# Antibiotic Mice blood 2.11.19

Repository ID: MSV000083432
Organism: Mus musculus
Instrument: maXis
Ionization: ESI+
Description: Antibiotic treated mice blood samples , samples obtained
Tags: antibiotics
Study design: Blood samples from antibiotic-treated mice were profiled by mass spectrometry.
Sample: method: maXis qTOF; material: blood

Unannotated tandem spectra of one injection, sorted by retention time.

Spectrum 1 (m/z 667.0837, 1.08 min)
389.9859 : 5, 540.0146 : 14, 622.0314 : 100, 623.0345 : 16.

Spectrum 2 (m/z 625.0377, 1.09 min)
477.9877 : 6, 540.0038 : 15, 622.0292 : 100, 623.0308 : 24.

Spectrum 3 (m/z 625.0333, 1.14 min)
475.9923 : 5, 477.9904 : 8, 540.0067 : 16, 558.0167 : 5, 622.0302 : 100, 623.0336 : 25.

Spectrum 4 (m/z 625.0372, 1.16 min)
477.9908 : 4, 540.0046 : 14, 558.0150 : 4, 622.0290 : 100, 623.0321 : 28.

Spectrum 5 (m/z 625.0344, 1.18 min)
477.9885 : 6, 540.0049 : 12, 622.0266 : 100, 623.0294 : 24.

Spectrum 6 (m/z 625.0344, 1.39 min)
455.9882 : 4, 477.9903 : 7, 540.0087 : 14, 558.0181 : 6, 622.0312 : 100, 623.0332 : 28.

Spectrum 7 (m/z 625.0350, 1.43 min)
477.9878 : 6, 540.0076 : 13, 622.0301 : 100, 623.0319 : 28.

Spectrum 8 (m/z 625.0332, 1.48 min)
477.9902 : 6, 540.0084 : 13, 558.0197 : 4, 622.0299 : 100, 623.0333 : 24.

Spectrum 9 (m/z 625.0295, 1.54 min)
393.9701 : 4, 455.9892 : 5, 475.9957 : 5, 477.9880 : 7, 540.0068 : 16, 558.0159 : 6, 622.0292 : 100, 623.0329 : 26.

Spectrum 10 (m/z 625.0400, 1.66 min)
477.9898 : 7, 540.0075 : 11, 622.0288 : 100, 623.0309 : 25.

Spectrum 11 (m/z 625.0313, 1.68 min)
477.9860 : 6, 540.0038 : 14, 622.0275 : 100, 623.0300 : 26.

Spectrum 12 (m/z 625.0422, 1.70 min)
477.9879 : 7, 540.0076 : 14, 558.0156 : 5, 622.0295 : 100, 623.0339 : 26.

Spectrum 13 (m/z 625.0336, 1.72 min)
477.9893 : 7, 540.0049 : 15, 558.0168 : 5, 622.0286 : 100, 623.0331 : 24.

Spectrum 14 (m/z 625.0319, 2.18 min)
477.9887 : 5, 540.0048 : 14, 558.0152 : 4, 622.0282 : 100, 623.0320 : 28.

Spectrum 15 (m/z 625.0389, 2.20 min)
477.9906 : 6, 540.0059 : 17, 558.0126 : 4, 622.0284 : 100, 623.0325 : 28.

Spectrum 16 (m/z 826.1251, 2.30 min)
188.0703 : 100, 189.0741 : 14, 202.0642 : 5, 205.0949 : 31, 539.9991 : 6, 622.0334 : 93, 623.0358 : 21.

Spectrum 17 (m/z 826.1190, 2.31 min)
188.0697 : 67, 189.0713 : 8, 205.0954 : 27, 206.0976 : 4, 622.0295 : 100, 623.0311 : 18.

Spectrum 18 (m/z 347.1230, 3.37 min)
92.0498 : 11, 120.0441 : 27, 138.0572 : 16, 164.0739 : 10, 166.0530 : 11, 173.1035 : 12, 176.0702 : 17, 182.0797 : 12, 187.0919 : 10, 198.0913 : 65, 199.0900 : 18, 200.0905 : 12, 201.0998 : 13, 210.0886 : 18, 211.0909 : 14, 212.1044 : 14, 213.0753 : 34, 213.1035 : 56, 214.0874 : 15, 215.0761 : 14, 226.0843 : 77, 227.0814 : 45, 227.1187 : 17, 229.0934 : 26, 231.1121 : 15, 241.0966 : 100, 242.1062 : 35, 243.1057 : 12, 255.1120 : 36, 256.0904 : 10, 259.1019 : 16, 260.1134 : 12, 267.1141 : 10, 269.0907 : 12, 273.1189 : 9, 287.1045 : 25.

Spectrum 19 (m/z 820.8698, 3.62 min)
86.0948 : 11, 102.0540 : 9, 175.1051 : 16, 217.0791 : 23, 232.0961 : 7, 232.1284 : 23, 234.1081 : 7, 271.1505 : 7, 289.0773 : 6, 289.1501 : 91, 290.1432 : 15, 318.1233 : 16, 331.1149 : 7, 354.1778 : 7, 355.1573 : 6, 370.1380 : 5, 400.1911 : 12, 404.2428 : 5, 418.1915 : 42, 419.1902 : 6, 447.1688 : 10, 487.2007 : 7, 505.2263 : 100, 506.2055 : 11, 507.2206 : 6, 548.9062 : 6, 562.1948 : 7, 583.2774 : 6, 618.3042 : 21, 665.0510 : 6, 677.2796 : 5, 683.0660 : 6, 683.6254 : 6, 765.3854 : 17, 811.2827 : 8, 820.8738 : 30.

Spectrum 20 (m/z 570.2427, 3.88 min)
102.0562 : 6, 145.0356 : 5, 148.0068 : 11, 183.0831 : 5, 186.1071 : 5, 201.0924 : 6, 213.0884 : 9, 221.9896 : 5, 237.1482 : 5, 253.0833 : 6, 296.1592 : 8, 377.2197 : 5, 427.1284 : 6, 429.2578 : 5, 430.2620 : 5, 443.1515 : 5, 500.2015 : 5, 500.2411 : 5, 524.1088 : 5, 534.2623 : 5, 536.2739 : 11, 552.2336 : 12, 570.2390 : 100.

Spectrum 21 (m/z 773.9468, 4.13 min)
462.2665 : 18, 463.2707 : 5, 480.2773 : 100, 481.2804 : 29, 482.2784 : 8, 498.2890 : 21, 499.2914 : 6, 516.2989 : 10.

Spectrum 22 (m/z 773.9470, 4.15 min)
462.2661 : 19, 463.2700 : 6, 480.2769 : 100, 481.2803 : 29, 482.2786 : 9, 498.2870 : 22, 499.2915 : 7, 516.2973 : 9.

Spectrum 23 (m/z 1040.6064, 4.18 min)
462.2638 : 8, 463.2640 : 6, 480.2791 : 100, 481.2831 : 35, 482.2812 : 13, 483.2869 : 8, 498.2865 : 46, 499.2880 : 6, 500.2857 : 7, 501.2712 : 5, 516.2469 : 7, 516.3040 : 44, 517.2972 : 16, 518.2859 : 5, 518.3239 : 6, 533.3241 : 12, 534.3240 : 5, 538.2809 : 27, 539.2722 : 6, 1031.4976 : 6, 1031.5952 : 93, 1032.6023 : 42, 1033.5972 : 26, 1034.6042 : 11.

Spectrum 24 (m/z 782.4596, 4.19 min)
126.0225 : 4, 462.2671 : 27, 463.2684 : 9, 480.2784 : 100, 481.2821 : 34, 482.2772 : 9, 498.2910 : 38, 499.2895 : 15, 516.2993 : 25, 517.3019 : 8, 533.3347 : 8, 538.2858 : 12, 539.2838 : 5.

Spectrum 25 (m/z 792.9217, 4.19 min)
126.0230 : 4, 462.2651 : 28, 463.2631 : 7, 480.2763 : 100, 481.2810 : 28, 482.2904 : 6, 498.2918 : 13, 516.3018 : 6, 538.2808 : 4.

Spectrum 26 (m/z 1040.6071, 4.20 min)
462.2724 : 9, 480.2778 : 100, 481.2792 : 23, 482.2828 : 6, 498.2895 : 40, 499.2920 : 13, 516.3049 : 23, 517.3037 : 9, 533.3215 : 8, 538.2809 : 14, 539.2822 : 6, 1031.5964 : 61, 1032.5942 : 38, 1033.5952 : 22, 1034.5956 : 8.

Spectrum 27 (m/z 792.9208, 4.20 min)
126.0221 : 19, 355.2629 : 8, 356.2685 : 8, 462.2674 : 32, 463.2750 : 11, 480.1690 : 5, 480.2783 : 100, 481.2804 : 21, 482.2755 : 10, 498.2874 : 9, 500.2152 : 5, 516.2957 : 5, 538.1859 : 5, 538.2839 : 6.

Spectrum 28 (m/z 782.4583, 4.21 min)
462.2702 : 20, 463.2729 : 5, 480.2790 : 100, 481.2840 : 32, 482.2812 : 10, 498.2884 : 31, 499.2931 : 12, 500.2825 : 4, 516.2994 : 18, 517.3040 : 7, 533.3282 : 11, 534.3343 : 4, 538.2803 : 13.

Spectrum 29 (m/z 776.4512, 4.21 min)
126.0221 : 4, 462.2672 : 23, 463.2711 : 6, 480.2778 : 100, 481.2812 : 29, 482.2785 : 9, 498.2888 : 22, 499.2931 : 7, 516.2990 : 8.

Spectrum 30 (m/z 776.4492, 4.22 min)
462.2678 : 21, 463.2725 : 7, 480.2787 : 100, 481.2820 : 30, 482.2809 : 10, 498.2899 : 23, 499.2919 : 7, 516.3003 : 8.
